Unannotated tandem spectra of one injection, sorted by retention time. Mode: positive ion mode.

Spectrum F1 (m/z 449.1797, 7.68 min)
449.181 <100> 431.174 <14> 417.165 <12> 303.346 <9> 269.117 <7> 311.127 <7>
417.117 <7> 343.117 <6> 431.136 <6> 215.107 <6> 283.096 <6> 403.137 <6>
273.112 <6> 371.149 <6> 177.091 <6> 217.086 <6> 357.097 <6> 385.165 <5>
329.102 <5> 255.102 <5> 159.080 <5> 405.151 <5>

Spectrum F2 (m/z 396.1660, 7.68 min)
337.145 <100> 254.088 <72> 351.123 <68> 379.158 <67> 303.342 <64> 365.143 <63>
351.160 <63> 323.129 <58> 277.122 <53> 263.106 <53> 291.138 <52> 369.171 <51>
319.133 <50> 337.106 <49> 379.259 <49> 323.164 <48> 309.111 <48> 369.134 <47>
291.102 <46> 305.118 <46> 305.153 <44> 263.143 <43>

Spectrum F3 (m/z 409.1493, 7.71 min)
409.145 <100> 217.987 <11> 303.328 <8> 349.127 <7> 243.101 <7> 377.122 <6>
377.170 <6> 381.168 <5> 299.091 <5> 257.117 <5> 303.350 <5> 349.106 <5>
267.100 <4> 271.095 <4> 227.105 <4> 189.090 <4> 163.075 <4> 391.134 <4>
331.115 <4> 199.111 <4> 231.101 <4> 335.128 <4>

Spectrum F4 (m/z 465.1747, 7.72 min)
465.175 <100> 303.341 <15> 447.163 <7> 433.159 <7> 213.091 <6> 299.127 <6>
161.096 <6> 387.143 <6> 433.197 <6> 447.128 <6> 165.055 <6> 391.151 <6>
313.105 <5> 243.102 <5> 309.111 <5> 171.117 <5> 187.112 <5> 433.113 <5>
327.123 <5> 211.075 <5> 119.086 <5> 269.117 <5>

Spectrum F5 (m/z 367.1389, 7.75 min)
367.136 <100> 307.134 <38> 307.098 <29> 293.118 <25> 279.137 <25> 339.159 <25>
321.150 <24> 279.102 <23> 335.130 <21> 349.146 <19> 321.115 <18> 339.122 <18>
293.153 <16> 261.128 <16> 251.106 <16> 303.333 <16> 265.123 <16> 229.086 <16>
289.107 <15> 325.143 <14> 218.823 <14> 237.090 <14>

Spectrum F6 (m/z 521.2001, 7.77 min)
521.202 <100> 443.172 <11> 303.328 <10> 303.349 <10> 443.136 <10> 503.198 <9>
489.189 <9> 447.173 <8> 83.050 <8> 471.173 <8> 177.091 <8> 167.070 <8>
425.161 <7> 185.096 <7> 485.219 <7> 141.055 <7> 181.050 <7> 121.065 <7>
311.125 <7> 201.091 <6> 107.050 <6> 295.133 <6>

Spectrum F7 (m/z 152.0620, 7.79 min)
152.062 <100> 124.076 <5> 110.061 <2> 96.081 <2> 124.112 <2> 109.065 <2>
124.022 <2> 124.084 <2> 139.081 <1> 104.873 <1> 106.074 <1>

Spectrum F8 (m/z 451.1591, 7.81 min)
451.158 <100> 433.151 <6> 303.335 <6> 419.183 <5> 241.086 <5> 269.117 <5>
401.123 <5> 373.127 <5> 327.122 <4> 419.132 <4> 285.112 <4> 217.086 <4>
95.050 <4> 345.132 <4> 125.060 <4> 331.116 <4> 281.117 <4> 205.086 <4>
405.155 <4> 185.097 <4> 267.101 <4> 171.117 <4>

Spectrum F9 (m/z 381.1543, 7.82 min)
381.149 <100> 321.115 <24> 321.151 <21> 303.335 <21> 335.130 <20> 307.134 <19>
335.167 <18> 349.146 <17> 363.159 <16> 218.104 <16> 293.118 <16> 229.087 <16>
353.137 <15> 307.097 <13> 201.091 <13> 265.123 <13> 275.143 <12> 303.138 <12>
289.122 <11> 251.107 <11> 243.102 <11> 363.193 <11>

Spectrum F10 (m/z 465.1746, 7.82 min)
465.174 <100> 303.342 <13> 309.112 <7> 433.195 <7> 109.065 <7> 327.122 <6>
163.076 <6> 391.151 <5> 175.075 <5> 433.158 <5> 299.127 <5> 405.155 <5>
231.102 <5> 433.111 <5> 239.106 <5> 169.101 <5> 219.065 <5> 125.060 <5>
135.044 <5> 299.090 <4> 387.143 <4> 313.107 <4>

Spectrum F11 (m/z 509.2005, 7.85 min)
509.201 <100> 303.343 <19> 491.198 <17> 109.065 <10> 477.185 <9> 465.175 <8>
151.076 <8> 431.143 <8> 339.122 <8> 217.086 <8> 459.177 <8> 311.129 <7>
119.086 <7> 161.096 <7> 257.117 <7> 187.075 <7> 121.065 <7> 137.060 <7>
135.044 <7> 159.080 <7> 235.112 <7> 325.105 <7>

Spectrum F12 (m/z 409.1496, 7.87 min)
409.145 <100> 303.340 <11> 331.116 <8> 349.143 <8> 271.095 <7> 377.122 <6>
377.171 <6> 289.106 <6> 303.137 <6> 391.257 <6> 363.142 <6> 173.096 <5>
243.101 <5> 225.091 <5> 215.106 <5> 109.065 <5> 257.116 <5> 189.091 <5>
261.111 <4> 321.148 <4> 285.112 <4> 201.090 <4>

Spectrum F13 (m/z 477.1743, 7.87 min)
477.174 <100> 459.166 <10> 445.158 <7> 303.339 <6> 445.196 <6> 267.102 <6>
253.123 <5> 281.118 <5> 285.112 <5> 399.150 <5> 313.106 <5> 417.121 <5>
311.127 <5> 217.086 <5> 265.123 <4> 147.080 <4> 177.091 <4> 83.050 <4>
185.096 <4> 367.117 <4> 53.018 <4> 403.145 <4>

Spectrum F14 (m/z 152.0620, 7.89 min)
152.062 <100> 124.076 <3> 124.112 <3> 110.060 <3> 106.074 <2> 82.066 <2>
124.084 <2> 95.086 <1> 134.867 <1> 67.055 <1> 123.081 <1> 79.055 <1>

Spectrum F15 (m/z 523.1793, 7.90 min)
523.180 <100> 303.335 <12> 463.167 <10> 505.171 <10> 505.132 <10> 119.086 <9>
127.040 <9> 235.097 <8> 491.161 <8> 163.075 <8> 505.326 <8> 151.076 <8>
109.065 <7> 139.039 <7> 161.096 <7> 275.106 <7> 145.101 <7> 211.075 <7>
367.118 <7> 283.133 <7> 165.091 <7> 147.081 <7>

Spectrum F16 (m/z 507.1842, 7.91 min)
507.184 <100> 303.343 <10> 135.081 <7> 475.166 <6> 241.122 <6> 95.050 <5>
255.101 <5> 457.153 <5> 199.112 <5> 165.091 <5> 489.181 <5> 241.085 <5>
203.107 <5> 109.065 <5> 201.091 <5> 159.080 <5> 355.118 <5> 105.070 <5>
311.128 <5> 267.102 <5> 229.086 <5> 189.091 <4>

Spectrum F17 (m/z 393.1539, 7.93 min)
393.153 <100> 333.133 <9> 255.102 <8> 227.106 <8> 375.141 <8> 315.122 <8>
319.118 <7> 287.128 <7> 273.112 <6> 189.091 <6> 243.102 <6> 303.345 <6>
301.107 <6> 347.148 <6> 269.117 <5> 241.122 <5> 333.112 <5> 213.091 <5>
211.112 <5> 259.097 <5> 301.071 <5> 157.101 <5>

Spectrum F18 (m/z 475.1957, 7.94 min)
475.198 <100> 303.345 <14> 457.149 <14> 457.190 <12> 218.827 <11> 309.111 <10>
443.135 <10> 109.065 <10> 269.116 <9> 383.148 <8> 251.106 <8> 387.142 <8>
253.122 <8> 415.176 <8> 443.179 <8> 281.117 <8> 263.107 <8> 159.080 <7>
415.143 <7> 429.155 <7> 177.091 <7> 397.129 <7>

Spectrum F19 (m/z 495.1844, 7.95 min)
495.184 <100> 219.852 <9> 139.075 <7> 303.347 <6> 155.070 <6> 109.065 <6>
189.091 <6> 353.100 <6> 229.085 <5> 435.179 <5> 55.021 <5> 197.081 <5>
123.081 <5> 251.107 <5> 311.127 <5> 219.102 <5> 241.086 <5> 255.065 <5>
177.055 <5> 175.076 <5> 121.065 <5> 111.045 <5>

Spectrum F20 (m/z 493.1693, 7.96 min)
493.168 <100> 475.160 <9> 461.145 <6> 461.192 <5> 401.123 <4> 303.347 <4>
243.101 <4> 267.101 <4> 147.080 <4> 191.071 <4> 309.111 <4> 203.070 <4>
433.161 <4> 231.101 <3> 295.132 <3> 175.076 <3> 281.117 <3> 137.060 <3>
95.050 <3> 179.070 <3> 185.096 <3> 443.136 <3>

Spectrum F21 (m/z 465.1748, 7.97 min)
465.173 <100> 303.340 <6> 447.164 <6> 391.150 <6> 175.075 <5> 255.102 <5>
227.107 <5> 213.091 <5> 241.122 <5> 281.117 <4> 253.086 <4> 243.102 <4>
163.075 <4> 121.065 <4> 433.160 <4> 257.117 <4> 225.128 <4> 235.096 <4>
229.087 <4> 281.082 <4> 225.091 <4> 149.060 <4>

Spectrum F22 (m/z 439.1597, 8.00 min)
439.157 <100> 303.335 <22> 379.155 <12> 393.171 <11> 323.128 <10> 421.166 <9>
329.101 <9> 379.190 <9> 215.107 <9> 305.118 <9> 263.106 <9> 365.140 <8>
273.112 <8> 201.091 <8> 335.128 <8> 171.081 <7> 147.081 <7> 239.107 <7>
187.075 <7> 315.121 <7> 407.151 <7> 291.102 <7>

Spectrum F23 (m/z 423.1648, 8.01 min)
423.163 <100> 271.097 <9> 317.138 <9> 159.081 <7> 303.338 <6> 285.111 <6>
345.133 <6> 275.092 <6> 245.118 <6> 201.091 <6> 267.102 <6> 177.091 <5>
299.091 <5> 327.122 <5> 271.132 <5> 331.116 <5> 243.101 <5> 373.128 <5>
359.148 <5> 257.081 <5> 363.105 <5> 331.135 <5>

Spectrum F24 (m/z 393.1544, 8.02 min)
393.152 <100> 303.339 <11> 213.091 <8> 333.133 <8> 255.102 <8> 227.107 <7>
218.010 <7> 269.117 <7> 347.149 <7> 231.101 <6> 375.144 <6> 287.128 <6>
315.123 <6> 273.112 <5> 329.138 <5> 245.117 <5> 259.096 <5> 243.102 <5>
315.087 <5> 199.112 <5> 347.111 <5> 361.128 <4>

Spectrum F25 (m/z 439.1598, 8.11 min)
439.155 <100> 217.921 <20> 303.344 <19> 319.133 <10> 365.138 <9> 333.149 <9>
159.081 <8> 259.096 <8> 361.126 <8> 411.180 <8> 319.098 <8> 347.165 <8>
291.138 <7> 173.096 <7> 311.092 <7> 213.091 <7> 205.122 <7> 421.202 <7>
105.070 <6> 421.166 <6> 411.144 <6> 279.137 <6>

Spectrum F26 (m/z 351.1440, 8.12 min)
351.142 <100> 291.139 <13> 291.122 <11> 305.156 <11> 273.112 <10> 291.102 <10>
319.114 <10> 323.165 <9> 323.130 <9> 231.102 <9> 245.117 <9> 305.138 <8>
277.123 <8> 303.337 <8> 263.106 <8> 217.086 <8> 333.149 <7> 259.096 <7>
291.086 <7> 333.133 <7> 305.117 <7> 227.107 <7>

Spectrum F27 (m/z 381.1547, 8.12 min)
381.152 <100> 321.114 <24> 321.150 <24> 307.134 <21> 293.117 <21> 335.166 <17>
243.101 <17> 363.163 <17> 201.091 <16> 353.138 <15> 335.130 <14> 265.123 <14>
353.174 <14> 215.107 <14> 349.143 <13> 279.138 <13> 293.154 <13> 247.112 <12>
229.086 <12> 251.107 <12> 275.107 <12> 173.096 <12>

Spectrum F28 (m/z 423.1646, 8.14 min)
423.163 <100> 303.334 <13> 218.828 <12> 345.133 <10> 285.113 <9> 141.055 <8>
193.086 <8> 363.159 <7> 271.096 <7> 229.123 <7> 201.091 <6> 167.070 <6>
299.092 <6> 299.128 <6> 349.182 <6> 313.106 <6> 173.096 <6> 317.137 <6>
251.106 <6> 211.112 <6> 241.085 <6> 391.139 <6>

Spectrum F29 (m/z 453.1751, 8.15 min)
453.173 <100> 435.176 <18> 303.331 <18> 421.163 <18> 219.944 <16> 393.171 <12>
375.145 <10> 319.134 <9> 277.123 <9> 239.107 <9> 347.127 <9> 333.150 <9>
175.076 <8> 243.101 <8> 281.118 <8> 343.117 <7> 351.160 <7> 283.132 <7>
421.114 <7> 156.901 <7> 361.146 <7> 177.091 <7>

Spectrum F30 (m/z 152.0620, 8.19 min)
152.062 <100> 137.084 <4> 95.086 <3> 124.112 <3> 124.084 <3> 123.081 <3>
124.076 <3> 110.097 <2> 106.074 <2>

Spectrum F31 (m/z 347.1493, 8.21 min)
347.146 <100> 287.126 <16> 301.143 <16> 287.090 <14> 329.137 <13> 227.107 <13>
241.122 <11> 273.111 <11> 315.119 <10> 241.086 <9> 255.101 <9> 269.117 <9>
213.091 <9> 199.112 <8> 301.106 <8> 269.080 <7> 273.148 <7> 329.172 <7>
245.117 <7> 259.132 <7> 259.095 <7> 213.127 <7>

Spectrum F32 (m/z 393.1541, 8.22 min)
393.152 <100> 375.141 <8> 333.133 <8> 273.112 <7> 315.122 <7> 227.106 <6>
287.127 <6> 361.128 <6> 259.133 <6> 255.101 <5> 231.102 <5> 333.149 <5>
283.096 <5> 303.344 <5> 213.091 <5> 259.096 <5> 297.112 <5> 333.096 <5>
347.149 <5> 301.107 <4> 245.117 <4> 329.138 <4>

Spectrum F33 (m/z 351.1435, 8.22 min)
351.141 <100> 291.121 <6> 277.122 <5> 231.101 <5> 291.140 <5> 291.101 <5>
323.128 <5> 245.117 <4> 259.096 <4> 273.111 <4> 213.091 <4> 333.132 <4>
305.116 <4> 217.087 <4> 263.106 <4> 305.137 <4> 263.140 <3> 277.106 <3>
235.111 <3> 249.127 <3> 323.163 <3> 303.343 <3>

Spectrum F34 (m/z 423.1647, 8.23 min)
423.163 <100> 303.330 <11> 243.102 <9> 217.918 <7> 217.931 <6> 189.091 <6>
215.107 <6> 229.123 <6> 271.096 <6> 239.106 <6> 267.101 <5> 303.351 <5>
179.070 <5> 231.102 <5> 299.128 <5> 345.132 <5> 377.176 <5> 313.106 <5>
303.122 <5> 377.139 <5> 211.112 <5> 271.132 <5>

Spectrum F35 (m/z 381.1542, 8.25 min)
381.152 <100> 321.150 <25> 321.115 <25> 303.336 <22> 307.134 <19> 293.117 <17>
335.166 <16> 335.129 <16> 353.175 <15> 279.137 <14> 353.138 <14> 349.143 <13>
217.902 <12> 243.102 <12> 173.096 <12> 201.091 <11> 223.112 <11> 261.128 <11>
265.122 <11> 211.112 <10> 257.117 <10> 261.091 <10>

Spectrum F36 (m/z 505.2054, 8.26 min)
505.206 <100> 487.196 <11> 473.147 <9> 175.075 <9> 303.333 <9> 307.097 <8>
487.157 <8> 205.086 <8> 291.139 <7> 473.190 <7> 253.121 <7> 293.117 <7>
109.065 <7> 349.143 <6> 445.151 <6> 413.124 <6> 184.097 <6> 95.049 <6>
459.164 <6> 173.096 <6> 371.148 <6> 121.065 <6>

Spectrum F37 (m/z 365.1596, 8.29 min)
365.156 <100> 305.138 <14> 245.118 <14> 259.133 <12> 287.127 <11> 305.102 <11>
277.123 <11> 213.091 <11> 305.118 <11> 227.107 <10> 231.102 <10> 347.148 <10>
319.133 <10> 337.144 <9> 217.086 <8> 333.133 <8> 319.154 <8> 287.092 <8>
333.097 <8> 259.099 <8> 273.112 <8> 305.154 <8>

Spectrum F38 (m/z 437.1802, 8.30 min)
437.179 <100> 303.349 <8> 215.107 <8> 303.327 <8> 218.247 <7> 211.111 <7>
189.091 <7> 218.234 <7> 419.170 <7> 257.117 <7> 205.087 <6> 163.075 <6>
83.050 <6> 285.075 <6> 281.118 <5> 201.091 <5> 345.132 <5> 391.193 <5>
239.107 <5> 317.118 <5> 271.133 <5> 139.076 <5>

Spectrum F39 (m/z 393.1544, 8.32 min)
393.153 <100> 273.112 <8> 218.115 <7> 287.126 <7> 333.133 <6> 361.128 <6>
375.144 <6> 227.106 <6> 303.348 <5> 255.101 <5> 315.122 <5> 241.123 <5>
213.091 <5> 241.086 <5> 287.091 <5> 175.075 <5> 347.148 <5> 301.107 <5>
269.117 <5> 283.133 <4> 259.097 <4> 259.133 <4>

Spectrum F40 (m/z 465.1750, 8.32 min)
465.174 <100> 303.343 <8> 267.102 <4> 327.122 <4> 299.128 <4> 433.150 <3>
447.287 <3> 185.097 <3> 447.165 <3> 281.117 <3> 447.201 <3> 243.102 <3>
151.075 <3> 225.128 <3> 173.096 <3> 199.112 <3> 299.090 <3> 199.076 <3>
309.148 <3> 419.170 <3> 255.102 <3> 369.132 <3>

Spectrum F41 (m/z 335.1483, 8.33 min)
335.146 <100> 275.127 <9> 215.107 <6> 275.091 <6> 303.119 <6> 289.143 <5>
275.106 <5> 229.122 <5> 257.118 <5> 317.135 <5> 229.086 <4> 261.112 <4>
243.102 <4> 307.134 <4> 201.091 <4> 289.106 <4> 187.112 <4> 257.081 <3>
247.096 <3> 275.142 <3> 247.132 <3> 231.101 <3>

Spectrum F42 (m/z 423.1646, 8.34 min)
423.162 <100> 243.101 <8> 405.154 <6> 267.101 <6> 239.107 <6> 199.112 <6>
303.339 <6> 299.091 <5> 345.131 <5> 317.118 <5> 303.122 <5> 377.175 <5>
363.123 <5> 241.086 <5> 215.070 <5> 201.091 <5> 335.164 <5> 363.162 <5>
213.091 <4> 317.137 <4> 229.123 <4> 285.112 <4>

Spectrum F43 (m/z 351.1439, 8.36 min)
351.142 <100> 291.138 <20> 291.122 <14> 305.155 <14> 245.117 <13> 231.102 <13>
273.112 <13> 291.102 <12> 277.123 <11> 263.107 <11> 319.117 <11> 333.133 <11>
323.128 <10> 259.096 <10> 305.138 <10> 303.341 <10> 249.128 <9> 185.096 <9>
323.164 <8> 263.141 <8> 227.107 <8> 173.096 <8>

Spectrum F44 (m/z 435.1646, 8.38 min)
435.162 <100> 375.141 <7> 303.335 <6> 357.133 <5> 329.138 <4> 417.155 <4>
417.192 <4> 403.139 <4> 389.159 <4> 215.107 <4> 297.112 <4> 255.101 <4>
269.117 <3> 301.106 <3> 283.133 <3> 325.106 <3> 187.112 <3> 220.010 <3>
189.091 <3> 315.121 <3> 83.050 <3> 259.096 <3>

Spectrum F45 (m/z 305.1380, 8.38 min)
305.137 <100> 245.117 <12> 231.102 <7> 245.081 <6> 259.133 <6> 287.127 <5>
273.111 <5> 217.123 <5> 199.112 <4> 185.096 <4> 217.086 <4> 227.107 <4>
213.091 <4> 203.107 <4> 259.096 <4> 277.122 <3> 199.075 <3> 189.091 <3>
273.076 <3> 231.138 <3> 171.117 <3> 177.090 <3>

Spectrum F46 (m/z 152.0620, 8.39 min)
152.062 <100> 110.060 <3> 134.105 <2> 124.084 <2> 137.084 <2> 96.045 <2>
124.112 <2> 124.076 <2> 134.068 <2> 72.973 <1> 111.921 <1> 95.086 <1>
99.057 <1>

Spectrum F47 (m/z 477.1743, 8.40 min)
477.174 <100> 459.165 <9> 303.338 <9> 459.203 <8> 445.152 <8> 417.154 <6>
371.148 <6> 399.144 <6> 86.097 <5> 367.118 <5> 339.123 <5> 205.086 <5>
135.080 <5> 189.091 <5> 215.107 <4> 445.196 <4> 265.086 <4> 417.119 <4>
173.096 <4> 165.091 <4> 109.065 <4> 197.096 <4>

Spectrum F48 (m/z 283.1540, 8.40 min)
223.112 <100> 237.127 <62> 255.101 <60> 255.138 <57> 195.117 <52> 223.148 <44>
209.096 <44> 223.076 <43> 241.122 <42> 265.122 <41> 209.132 <40> 227.107 <36>
181.101 <36> 195.081 <30> 237.091 <28> 237.164 <24> 241.086 <24> 251.106 <24>
265.086 <23> 213.091 <23> 211.112 <21> 213.127 <20>

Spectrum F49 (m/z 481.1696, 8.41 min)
481.168 <100> 303.328 <9> 175.076 <7> 303.349 <6> 231.102 <5> 239.107 <5>
449.198 <5> 463.212 <5> 297.112 <4> 449.143 <4> 463.162 <4> 219.102 <4>
257.118 <4> 107.086 <4> 121.065 <4> 177.091 <4> 109.065 <4> 201.091 <4>
303.140 <4> 241.086 <4> 289.123 <4> 261.128 <4>

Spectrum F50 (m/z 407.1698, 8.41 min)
407.169 <100> 389.280 <10> 329.137 <9> 347.146 <9> 389.158 <8> 375.145 <7>
315.123 <6> 218.974 <6> 301.143 <6> 375.107 <6> 269.117 <6> 283.096 <5>
329.101 <5> 241.086 <5> 303.328 <5> 227.107 <5> 347.112 <5> 259.096 <5>
175.076 <5> 287.128 <5> 213.091 <5> 257.117 <5>

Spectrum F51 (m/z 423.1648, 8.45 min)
423.163 <100> 303.331 <7> 391.139 <7> 257.117 <6> 345.133 <5> 285.112 <5>
203.106 <5> 218.918 <5> 257.081 <4> 173.096 <4> 218.931 <4> 189.091 <4>
331.044 <4> 243.101 <4> 253.086 <4> 247.097 <4> 163.076 <4> 285.076 <3>
321.113 <3> 225.091 <3> 215.107 <3> 213.092 <3>

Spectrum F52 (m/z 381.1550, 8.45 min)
381.152 <100> 321.151 <26> 335.166 <23> 293.117 <23> 321.112 <20> 307.134 <19>
363.162 <18> 335.129 <17> 303.338 <16> 353.140 <16> 279.138 <15> 307.169 <14>
353.175 <13> 218.761 <13> 275.107 <13> 279.102 <12> 261.127 <12> 265.122 <12>
243.101 <12> 229.086 <11> 215.106 <11> 197.096 <11>

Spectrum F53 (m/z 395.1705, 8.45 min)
395.169 <100> 303.342 <31> 335.128 <27> 217.907 <20> 335.164 <19> 201.091 <18>
275.143 <18> 215.107 <18> 307.133 <17> 257.117 <17> 289.122 <17> 335.111 <16>
229.086 <16> 349.180 <16> 279.138 <16> 147.081 <15> 275.091 <15> 161.096 <14>
219.102 <14> 321.149 <14> 321.184 <14> 303.138 <13>

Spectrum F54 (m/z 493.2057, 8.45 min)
493.205 <100> 220.216 <13> 303.345 <13> 475.198 <13> 433.148 <10> 475.163 <10>
145.101 <8> 461.185 <8> 303.325 <8> 159.081 <8> 461.143 <8> 449.176 <8>
201.091 <8> 253.123 <8> 369.132 <7> 163.075 <7> 415.140 <7> 105.070 <7>
109.065 <6> 355.153 <6> 165.091 <6> 255.102 <6>

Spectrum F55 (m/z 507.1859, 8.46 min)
507.184 <100> 489.177 <6> 303.348 <5> 175.112 <4> 303.327 <4> 475.165 <4>
309.114 <4> 203.070 <4> 197.096 <4> 191.070 <4> 471.163 <3> 109.065 <3>
463.192 <3> 249.128 <3> 177.091 <3> 215.106 <3> 161.096 <3> 235.096 <3>
429.153 <3> 355.153 <3> 189.091 <3> 153.055 <3>

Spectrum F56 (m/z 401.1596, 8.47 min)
385.165 <100> 343.151 <85> 343.115 <74> 269.117 <68> 283.133 <64> 255.101 <64>
297.148 <60> 325.142 <59> 385.126 <56> 357.131 <51> 325.107 <51> 329.137 <50>
283.096 <49> 253.122 <48> 371.109 <48> 311.126 <48> 237.127 <48> 339.159 <47>
371.147 <46> 357.167 <46> 297.112 <45> 265.123 <44>

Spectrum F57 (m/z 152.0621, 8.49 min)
152.062 <100> 124.084 <4> 110.060 <4> 124.076 <3> 96.045 <1> 79.055 <1>
55.911 <1>

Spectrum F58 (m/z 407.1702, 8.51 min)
407.168 <100> 303.336 <11> 269.117 <9> 389.160 <8> 218.942 <8> 329.139 <8>
347.112 <7> 259.097 <7> 273.112 <6> 375.107 <6> 211.112 <6> 343.154 <6>
255.102 <6> 347.149 <6> 301.107 <6> 287.091 <6> 287.127 <6> 361.164 <5>
241.086 <5> 227.107 <5> 319.117 <5> 375.143 <5>

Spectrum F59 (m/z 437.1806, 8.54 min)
437.179 <100> 303.348 <9> 303.327 <8> 243.102 <7> 239.106 <7> 299.127 <7>
185.096 <6> 317.137 <6> 363.161 <6> 345.061 <6> 419.171 <5> 405.115 <5>
211.112 <5> 349.145 <5> 213.091 <5> 291.139 <5> 157.101 <5> 209.096 <5>
359.148 <5> 405.156 <5> 259.095 <5> 229.122 <5>

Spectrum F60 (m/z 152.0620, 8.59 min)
152.062 <100> 110.060 <4> 124.076 <4> 124.084 <3> 109.065 <2> 96.045 <2>
124.112 <2> 81.070 <2> 137.084 <2> 96.081 <2> 137.060 <1> 107.086 <1>
124.022 <1> 79.055 <1> 96.090 <1> 61.991 <1>

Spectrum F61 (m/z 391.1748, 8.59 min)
391.174 <100> 331.151 <12> 331.092 <11> 313.143 <11> 373.164 <11> 331.117 <11>
285.112 <9> 271.096 <9> 359.087 <9> 285.148 <8> 359.150 <8> 225.091 <8>
313.107 <8> 239.106 <8> 299.127 <8> 217.926 <8> 243.102 <7> 345.167 <7>
253.123 <7> 271.133 <7> 299.091 <7> 257.117 <7>

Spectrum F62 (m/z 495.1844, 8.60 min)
495.183 <100> 303.347 <13> 449.195 <10> 95.049 <7> 303.326 <6> 167.070 <6>
243.101 <5> 269.117 <5> 245.116 <5> 241.086 <5> 193.086 <5> 173.096 <5>
237.127 <4> 127.039 <4> 385.126 <4> 435.128 <4> 371.110 <4> 163.112 <4>
55.019 <4> 283.133 <4> 131.085 <4> 273.128 <4>

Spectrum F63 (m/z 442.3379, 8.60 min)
424.185 <100> 396.189 <77> 303.345 <69> 382.207 <68> 410.122 <63> 414.163 <62>
368.154 <62> 300.125 <60> 396.149 <58> 215.107 <51> 119.086 <50> 410.164 <50>
199.112 <49> 303.329 <48> 145.101 <47> 121.065 <47> 424.284 <46> 289.200 <46>
131.086 <45> 109.947 <45> 410.229 <44> 347.156 <43>

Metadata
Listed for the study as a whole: Synechococcus, environmental samples
Mass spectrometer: Orbitrap QExactive HF
Preparation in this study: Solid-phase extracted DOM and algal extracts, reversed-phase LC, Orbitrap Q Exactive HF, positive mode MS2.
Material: mixture of algal extract and marine DOM
Data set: DOM Interlab-LCMS 2021 - lab15
